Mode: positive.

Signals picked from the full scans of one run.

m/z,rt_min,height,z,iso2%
299.913,0.70,1.5e2,-,-
151.041,0.70,1.4e2,-,-
128.025,0.70,1.4e2,-,-
184.969,0.70,1.3e2,-,-
446.834,0.70,6.3e1,-,-
110.003,0.71,8.0e2,-,-
254.949,0.71,4.3e2,-,-
223.995,0.71,4.2e2,-,-
213.922,0.71,4.1e2,1,19
182.968,0.71,3.0e2,-,-
112.011,0.71,2.9e2,1,-
111.014,0.71,2.8e2,-,-
671.848,0.71,2.6e2,-,-
200.979,0.71,2.2e2,-,-
640.892,0.71,2.2e2,-,-
700.799,0.71,1.9e2,-,-
638.894,0.71,1.7e2,-,-
382.942,0.71,1.7e2,-,-
225.996,0.71,1.5e2,1,-
642.880,0.71,1.5e2,-,-
444.844,0.71,1.5e2,-,-
231.934,0.71,1.5e2,-,-
701.801,0.71,1.4e2,-,-
639.895,0.71,1.4e2,-,-
415.892,0.71,1.3e2,-,-
114.993,0.71,1.2e2,-,-
268.957,0.71,1.1e2,-,-
183.970,0.71,9.5e1,-,-
130.046,0.71,9.3e1,-,-
202.980,0.71,8.4e1,-,-
256.951,0.71,8.1e1,-,-
131.044,0.71,7.7e1,-,-
731.756,0.71,7.6e1,-,-
557.864,0.71,7.5e1,-,-
385.925,0.71,7.0e1,-,-
527.891,0.71,7.0e1,-,-
127.030,0.71,6.4e1,-,-
416.880,0.71,6.0e1,-,-
669.849,0.72,2.9e2,-,-
243.027,0.72,2.4e2,-,-
670.846,0.72,2.1e2,-,-
413.895,0.72,2.0e2,-,-
672.839,0.72,1.8e2,1,44
170.072,0.72,1.7e2,-,-
285.902,0.72,1.2e2,-,-
643.873,0.72,1.1e2,-,-
383.942,0.72,9.0e1,-,-
441.888,0.72,8.4e1,-,-
244.029,0.72,7.4e1,-,-
201.981,0.72,6.8e1,-,-
327.909,0.72,6.6e1,-,-
147.055,0.72,6.0e1,-,-
129.043,0.73,3.7e2,-,-
112.972,0.73,1.8e2,-,-
244.880,0.73,1.7e2,-,-
702.806,0.73,1.5e2,-,-
224.998,0.73,1.4e2,-,-
414.899,0.73,1.1e2,-,-
245.027,0.73,7.6e1,-,-
330.865,0.73,7.5e1,-,-
140.964,0.74,5.1e2,-,-
320.877,0.75,4.5e2,-,-
358.848,0.77,9.2e1,-,-
274.883,0.78,2.8e2,-,-
190.919,0.78,9.9e1,-,-
380.776,0.79,3.9e2,-,-
718.621,0.79,2.4e2,-,-
800.589,0.79,1.7e2,-,-
290.853,0.79,2.7e3,-,-
206.887,0.79,1.7e3,-,-
122.927,0.79,9.8e2,-,-
292.855,0.79,9.2e2,-,-
542.741,0.79,7.4e2,-,-
458.779,0.79,5.9e2,-,-
208.892,0.79,5.1e2,-,-
544.742,0.79,3.7e2,-,-
526.772,0.79,2.6e2,-,-
124.928,0.79,2.1e2,-,-
634.655,0.79,1.8e2,-,-
374.818,0.79,1.3e2,-,-
622.648,0.80,9.7e1,-,-
112.900,0.81,6.6e2,-,-
114.899,0.81,3.3e2,-,-
175.126,0.82,2.1e2,-,-
185.039,0.83,2.8e2,-,-
148.062,0.85,5.5e2,-,-
130.052,0.85,4.4e2,-,-
102.059,0.85,1.2e2,-,-
215.026,0.86,1.6e2,-,-
174.900,0.86,1.1e2,-,-
104.073,0.86,9.8e1,-,-
147.081,0.87,3.3e2,-,-
219.034,0.87,2.1e2,-,-
222.996,0.87,7.9e1,-,-
455.124,0.89,7.2e2,-,-
249.045,0.89,7.7e1,-,-
138.058,0.90,2.6e2,-,-
293.069,0.90,8.8e2,1,-
116.072,0.91,4.8e2,-,-
458.195,0.91,1.3e2,-,-
543.141,0.92,9.0e2,1,-
276.126,0.92,5.9e2,-,-
325.120,0.92,4.7e2,-,-
335.073,0.92,4.1e2,-,-
490.190,0.92,2.9e2,-,-
127.043,0.92,2.4e2,-,-
503.215,0.92,2.0e2,1,-
161.097,0.92,1.7e2,-,-
123.059,0.92,1.4e2,-,-
145.055,0.92,1.3e2,-,-
217.135,0.92,9.0e1,-,-
867.269,0.92,8.6e1,-,-
348.077,0.93,7.7e2,-,-
514.134,0.93,8.1e1,-,-
1749.564,0.93,7.6e1,-,-
136.069,0.93,7.2e1,-,-
381.070,0.94,3.5e3,-,-
382.090,0.94,9.0e2,-,-
383.088,0.94,6.9e2,1,-
723.208,0.94,4.8e2,1,-
365.113,0.94,4.5e2,-,-
1065.327,0.94,2.2e2,1,20
1407.438,0.94,1.3e2,-,-
707.225,0.94,1.2e2,-,-
738.161,0.94,9.1e1,-,-
643.189,0.94,7.6e1,-,-
460.211,0.95,4.7e2,-,-
118.089,0.96,3.2e2,-,-
799.134,0.96,8.8e1,-,-
277.039,0.96,2.4e2,-,-
859.133,0.96,1.2e2,1,-
455.023,0.96,6.1e1,-,-
242.997,0.97,3.3e2,-,-
517.017,0.97,1.4e2,-,-
623.070,0.97,1.2e2,-,-
280.956,0.98,8.9e1,-,-
797.139,1.01,7.7e1,-,-
543.140,1.21,6.7e1,-,-
276.127,1.23,1.3e2,-,-
118.090,1.32,2.1e2,1,-
152.060,1.32,6.9e1,-,-
348.077,1.33,8.0e2,-,-
277.039,1.33,1.6e2,-,-
161.098,1.33,9.7e1,-,-
364.074,1.34,7.5e1,-,-
150.062,1.42,1.2e2,-,-
133.040,1.43,7.7e1,-,-
242.997,1.50,1.9e2,-,-
169.018,1.50,1.7e2,-,-
129.022,1.52,1.7e2,-,-
139.008,1.52,1.5e2,1,-
437.983,1.52,1.5e2,-,-
438.989,1.52,1.3e2,-,-
157.016,1.52,6.0e1,-,-
393.994,1.53,1.7e2,-,-
337.101,1.55,1.5e2,-,-
673.193,1.56,6.4e1,-,-
123.048,1.80,2.7e2,1,-
643.180,1.81,2.7e2,-,-
322.600,1.81,1.1e2,-,-
322.091,1.82,3.8e2,-,-
330.074,1.82,8.7e1,-,-
332.142,1.83,1.8e2,-,-
113.039,1.84,9.9e1,-,-
229.161,1.85,7.9e1,-,-
182.084,1.87,5.4e2,-,-
613.168,1.88,2.7e2,-,-
165.058,1.89,4.1e2,-,-
307.087,1.89,2.7e2,2,-
136.079,1.89,2.5e2,1,-
183.092,1.89,1.0e2,-,-
147.052,1.89,7.3e1,-,-
289.982,1.89,7.3e1,-,-
408.009,1.89,6.7e1,-,-
101.027,1.89,1.2e2,-,-
269.170,1.89,8.9e1,-,-
132.104,1.95,3.8e2,-,-
348.080,1.95,2.8e2,1,-
136.065,1.98,3.7e2,1,-
269.117,1.99,4.1e2,1,-
132.100,2.05,6.0e2,-,-
152.062,2.05,1.9e2,-,-
133.112,2.05,8.3e1,-,-
346.125,2.11,1.2e2,-,-
334.173,2.12,7.6e1,-,-
229.163,2.17,9.5e1,-,-
261.152,2.18,1.2e2,-,-
203.145,2.27,7.5e1,-,-
189.129,2.32,6.8e1,-,-
141.964,2.37,8.5e1,-,-
141.967,2.43,7.2e1,-,-
247.137,2.46,1.0e2,-,-
120.079,2.55,6.9e2,-,-
121.090,2.55,1.3e2,-,-
131.053,2.55,7.1e1,-,-
384.124,2.64,2.2e2,-,-
203.143,2.66,8.3e1,-,-
281.158,2.66,8.6e1,-,-
221.129,2.70,5.9e1,-,-
220.122,2.71,4.3e2,-,-
219.139,2.73,2.1e2,-,-
233.157,2.86,1.1e2,-,-
474.181,2.92,5.2e2,1,-
298.106,3.04,1.0e2,-,-
501.134,3.05,2.0e2,-,-
231.177,3.09,8.2e1,-,-
229.160,3.09,1.0e2,-,-
229.163,3.11,8.9e1,-,-
265.162,3.13,6.9e1,-,-
448.202,3.14,6.3e2,1,-
205.101,3.20,4.1e2,-,-
189.080,3.20,1.5e2,-,-
593.209,3.20,1.0e2,-,-
338.099,3.30,9.4e1,-,-
261.151,3.33,7.7e1,-,-
757.234,3.34,1.3e2,-,-
231.176,3.35,2.8e2,-,-
141.964,3.42,7.3e1,-,-
611.173,3.50,1.6e2,1,-
743.204,3.54,6.4e1,-,-
438.205,3.57,6.6e1,-,-
582.162,3.59,2.3e3,1,6
1161.307,3.59,4.6e2,-,-
580.150,3.60,1.8e2,-,-
613.148,3.60,1.3e2,1,-
579.139,3.60,1.1e2,-,-
607.620,3.60,6.5e1,-,-
438.196,3.63,7.1e1,-,-
436.183,3.63,6.2e1,-,-
177.061,3.64,9.2e1,-,-
449.115,3.66,1.3e2,1,-
467.126,3.66,1.3e2,-,-
401.170,3.70,8.6e1,1,-
773.226,3.70,7.1e1,-,-
141.964,3.71,7.5e1,-,-
595.172,3.77,3.5e2,1,18
265.162,3.78,8.2e1,-,-
582.162,3.80,2.0e3,1,-
1161.303,3.85,2.8e2,1,-
584.169,3.85,1.4e2,-,-
634.073,3.85,7.5e1,-,-
563.149,3.86,1.7e2,-,-
580.153,3.86,1.6e2,-,-
613.153,3.86,1.5e2,1,-
1741.474,3.86,7.3e1,-,-
245.192,3.86,2.0e2,-,-
1145.314,3.87,2.2e2,-,-
566.166,3.88,2.3e3,1,5
1129.322,3.88,1.4e2,-,-
233.091,3.90,9.7e1,-,-
385.145,3.91,6.1e1,-,-
449.118,3.92,2.7e2,1,-
612.175,3.92,3.7e3,1,6
1221.330,3.92,3.3e2,-,-
610.163,3.92,2.5e2,-,-
643.162,3.92,1.7e2,-,-
664.082,3.92,1.5e2,-,-
609.155,3.93,1.5e2,-,-
1274.252,3.93,1.0e2,1,50
515.151,3.94,1.3e2,-,-
757.228,3.97,1.5e2,-,-
595.176,3.99,5.4e2,-,-
291.184,3.99,7.2e1,-,-
337.064,4.00,2.8e2,-,-
652.813,4.03,1.4e2,2,-
566.166,4.06,1.7e3,1,6
547.155,4.06,1.2e2,1,-
727.222,4.07,2.0e2,-,-
340.080,4.08,8.2e2,-,-
730.061,4.08,2.2e2,1,22
341.092,4.08,1.8e2,1,-
1406.202,4.08,8.4e1,-,-
677.143,4.08,1.4e2,-,-
787.238,4.08,1.4e2,-,-
438.000,4.08,8.8e1,-,-
434.030,4.08,7.6e1,-,-
612.178,4.10,6.7e1,-,-
449.106,4.11,2.8e3,-,-
450.119,4.11,7.4e2,1,-
431.109,4.11,7.5e1,-,-
322.181,4.11,7.4e1,-,-
448.109,4.12,1.5e2,-,-
773.202,4.13,1.3e2,-,-
618.077,4.14,6.6e1,-,-
566.165,4.15,2.8e3,1,5
1693.457,4.15,1.0e2,1,-
547.151,4.16,2.9e2,-,-
1182.228,4.16,7.5e1,-,-
757.224,4.21,7.8e1,1,12
141.962,4.23,6.4e1,-,-
237.198,4.25,6.8e1,-,-
648.089,4.27,1.8e2,-,-
596.177,4.28,4.4e3,1,5
433.121,4.28,4.6e2,1,-
1242.246,4.28,1.4e2,1,-
1783.493,4.28,9.2e1,1,-
596.417,4.29,6.0e1,-,-
649.090,4.30,1.5e2,-,-
480.230,4.34,9.4e2,1,-
815.234,4.35,8.1e1,1,-
141.965,4.35,6.8e1,-,-
741.213,4.36,9.2e1,-,-
758.209,4.38,3.4e3,1,-
565.162,4.38,3.9e2,-,-
179.077,4.38,1.4e2,-,-
566.173,4.38,9.8e1,-,-
756.200,4.39,8.0e1,-,-
1302.280,4.41,6.3e1,1,-
787.217,4.41,5.9e3,1,10
626.189,4.41,3.9e3,1,-
482.246,4.41,5.6e2,-,-
463.133,4.41,2.1e2,-,-
678.097,4.42,1.4e2,-,-
679.110,4.42,1.1e2,-,-
819.206,4.42,9.1e1,-,-
679.099,4.43,1.0e2,-,-
647.167,4.44,6.7e1,-,-
579.177,4.45,9.5e1,-,-
480.231,4.46,7.6e2,1,-
611.173,4.47,1.3e2,-,-
771.223,4.49,1.0e2,-,-
158.969,4.49,6.1e1,-,-
801.235,4.50,1.0e2,-,-
683.154,4.52,1.2e3,1,-
332.226,4.53,6.1e1,-,-
595.173,4.54,7.0e2,1,9
279.180,4.54,1.0e2,-,-
433.120,4.55,8.6e2,1,-
496.230,4.57,6.8e1,-,-
757.209,4.57,3.5e2,-,-
609.195,4.57,8.1e1,-,-
787.218,4.58,1.9e2,1,-
581.163,4.61,1.8e2,-,-
339.077,4.63,4.0e2,-,-
347.175,4.63,7.5e1,-,-
339.081,4.63,3.9e2,-,-
669.174,4.64,2.7e2,1,-
503.197,4.65,9.7e2,1,7
311.136,4.65,2.5e2,1,-
341.147,4.65,2.3e2,-,-
593.161,4.65,1.7e2,-,-
595.172,4.65,1.5e2,-,-
538.237,4.65,1.4e2,-,-
520.201,4.65,1.2e2,-,-
757.208,4.66,7.0e2,1,11
609.183,4.66,7.2e1,-,-
609.195,4.67,9.1e1,-,-
147.048,4.68,3.0e2,1,-
787.217,4.68,2.1e2,1,22
165.060,4.68,9.0e1,-,-
577.168,4.69,6.5e1,1,-
463.132,4.71,7.5e2,1,-
451.124,4.72,1.5e2,-,-
897.221,4.73,9.7e1,-,-
287.066,4.74,8.5e1,-,-
831.236,4.74,6.0e1,-,-
339.082,4.74,1.5e2,1,-
655.197,4.74,1.4e2,-,-
479.127,4.76,7.0e2,-,-
321.070,4.76,2.2e2,-,-
481.133,4.76,6.8e1,-,-
801.245,4.77,1.5e2,-,-
577.169,4.79,9.7e1,-,-
207.071,4.81,1.1e2,-,-
147.049,4.83,1.4e2,-,-
855.147,4.84,6.2e1,-,-
177.061,4.85,9.4e1,-,-
801.228,4.85,8.1e3,1,11
742.213,4.85,2.7e3,1,-
744.229,4.85,1.8e2,-,-
1511.432,4.85,6.4e1,-,-
493.143,4.86,5.1e2,1,6
331.088,4.86,4.8e2,-,-
1541.436,4.86,1.4e2,1,40
332.095,4.86,9.8e1,-,-
771.194,4.87,1.1e4,-,-
772.224,4.87,5.4e3,1,5
775.226,4.87,9.5e1,-,-
825.142,4.88,9.9e1,1,-
385.139,4.90,1.5e2,-,-
655.196,4.90,4.4e2,1,11
515.162,4.94,4.3e2,1,-
207.072,4.94,9.7e1,-,-
579.179,4.96,6.2e2,1,-
355.127,4.96,5.9e1,-,-
182.196,4.97,9.5e1,-,-
671.199,4.98,1.6e2,1,-
700.199,4.99,6.1e1,-,-
639.197,5.03,4.6e3,1,8
209.162,5.03,6.4e1,-,-
738.115,5.04,6.0e1,-,-
655.195,5.05,1.1e2,1,-
609.190,5.06,1.2e3,1,8
509.135,5.07,6.5e1,-,-
577.164,5.09,8.2e2,1,10
113.970,5.09,5.8e1,-,-
317.039,5.10,1.6e2,1,-
625.187,5.11,3.7e2,1,-
741.213,5.12,1.3e3,1,11
787.221,5.13,2.3e2,1,22
